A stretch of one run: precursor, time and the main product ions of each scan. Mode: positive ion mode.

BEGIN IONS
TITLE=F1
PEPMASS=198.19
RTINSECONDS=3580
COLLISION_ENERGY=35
66.83 146
68.82 457
70.87 146
71.96 151
78.95 170
80.97 406
82.89 872
83.86 120
84.93 90
85.93 224
92.97 405
94.95 440
95.90 70
96.92 999
99.84 308
106.86 479
108.99 119
110.07 66
110.97 288
113.88 292
121.03 512
124.09 129
125.05 141
128.06 300
135.01 231
138.00 87
139.08 69
141.92 100
152.05 743
153.86 69
155.98 153
156.90 72
163.13 189
170.08 513
179.95 807
181.04 77
END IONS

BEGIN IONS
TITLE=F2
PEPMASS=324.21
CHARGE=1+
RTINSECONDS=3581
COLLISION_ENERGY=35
212.07 39
268.14 999
306.16 18
END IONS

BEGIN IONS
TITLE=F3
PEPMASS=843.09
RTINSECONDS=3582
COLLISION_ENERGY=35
343.17 53
419.36 181
517.04 135
563.95 703
624.97 165
726.51 92
765.70 238
768.20 313
789.79 290
791.88 153
795.58 115
824.54 999
826.76 61
END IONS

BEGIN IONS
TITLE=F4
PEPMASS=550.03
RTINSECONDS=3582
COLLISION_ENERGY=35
176.88 39
218.20 20
218.88 32
242.43 81
243.09 39
247.41 22
250.80 20
256.04 30
283.16 105
306.12 25
307.00 110
311.15 59
316.34 30
339.07 999
346.93 175
369.09 40
371.05 155
418.12 34
420.87 707
435.68 40
436.30 34
443.42 27
444.81 230
460.00 33
470.88 40
474.83 181
486.87 50
488.50 30
506.21 22
513.62 30
519.28 24
524.60 32
531.01 128
532.49 52
534.97 23
541.02 50
END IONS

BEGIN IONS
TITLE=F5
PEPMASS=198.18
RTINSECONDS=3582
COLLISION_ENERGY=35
66.82 175
68.94 610
70.96 138
71.91 185
78.92 219
80.80 586
82.91 848
83.87 82
84.91 83
85.87 349
92.85 455
94.95 570
96.94 999
99.41 110
100.06 308
106.89 730
109.01 134
110.14 127
110.97 380
113.99 518
120.90 452
123.06 117
124.06 135
124.93 196
128.04 409
134.92 147
137.09 89
137.95 112
138.99 153
142.03 153
151.93 768
155.99 239
163.10 255
170.03 439
180.01 753
181.08 84
END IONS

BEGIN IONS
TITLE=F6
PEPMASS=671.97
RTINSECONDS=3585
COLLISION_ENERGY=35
217.21 72
255.34 210
311.19 109
327.13 178
354.62 57
376.92 103
380.22 147
410.98 168
429.68 73
445.99 40
464.42 103
468.38 86
473.31 376
482.55 130
509.09 131
513.21 183
523.42 63
531.11 166
541.16 111
541.99 404
542.93 67
551.43 57
558.21 177
569.55 223
571.22 978
572.33 301
626.59 86
633.49 134
644.04 241
653.38 999
654.46 86
659.98 96
662.91 109
END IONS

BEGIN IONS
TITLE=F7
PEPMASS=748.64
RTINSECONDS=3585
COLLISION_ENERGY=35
285.25 262
304.11 249
569.10 335
617.05 294
618.32 464
626.43 303
647.11 209
661.07 283
689.08 800
692.54 929
701.91 167
703.66 510
719.83 380
730.25 999
END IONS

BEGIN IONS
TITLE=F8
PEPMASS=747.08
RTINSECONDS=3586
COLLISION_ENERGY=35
370.24 210
399.26 235
451.76 271
505.02 306
519.28 185
543.21 247
584.48 190
590.02 205
612.06 474
616.98 113
620.26 392
645.96 678
656.76 741
671.78 753
700.42 699
703.29 197
705.38 97
710.49 325
713.17 437
718.48 123
729.60 999
END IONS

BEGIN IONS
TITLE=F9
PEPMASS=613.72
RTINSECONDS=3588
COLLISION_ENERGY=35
210.89 231
226.08 81
239.14 64
314.07 134
334.59 60
351.19 124
354.73 171
355.97 375
384.34 91
393.98 91
401.33 43
402.24 123
411.26 145
416.08 311
417.49 86
437.64 205
441.24 43
453.37 110
454.56 123
457.40 269
480.21 199
483.38 186
484.86 113
493.06 80
511.20 177
518.63 143
525.53 102
552.95 64
568.95 135
573.72 221
576.03 70
581.29 214
586.34 75
595.17 999
596.07 250
END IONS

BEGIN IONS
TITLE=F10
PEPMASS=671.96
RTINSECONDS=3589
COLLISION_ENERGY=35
221.22 247
295.03 156
338.94 165
375.55 147
393.51 106
445.22 66
460.44 220
491.00 82
493.14 247
496.34 634
515.05 123
531.42 132
541.70 204
548.32 90
554.20 132
570.96 229
588.13 468
597.43 344
610.50 167
618.18 235
623.54 297
628.67 314
635.54 334
636.35 190
651.30 999
653.50 849
655.31 370
662.26 316
END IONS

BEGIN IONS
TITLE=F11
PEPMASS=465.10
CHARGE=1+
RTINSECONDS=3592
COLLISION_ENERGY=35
303.04 999
446.58 12
447.33 18
END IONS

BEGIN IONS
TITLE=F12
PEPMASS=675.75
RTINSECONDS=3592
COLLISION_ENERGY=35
301.19 139
303.19 56
327.25 213
343.08 86
357.04 55
361.31 523
374.35 207
385.49 204
387.37 170
399.24 252
430.13 122
475.34 55
480.25 380
495.09 129
496.18 147
513.51 181
530.90 94
546.49 125
613.00 61
633.46 305
635.38 366
638.94 55
640.07 262
643.20 122
647.02 391
655.78 116
657.33 999
658.15 429
END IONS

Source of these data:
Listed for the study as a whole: Daucus carota, Capsicum annuum, Malus pumila, Brassica oleracea var. italica
Mass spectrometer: LTQ-FT (Thermo Fisher Scientific)
Sample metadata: organism: Allium cepa; tissue: peeled bulb; isolate: KDRI2022_SE62_KP012
Project: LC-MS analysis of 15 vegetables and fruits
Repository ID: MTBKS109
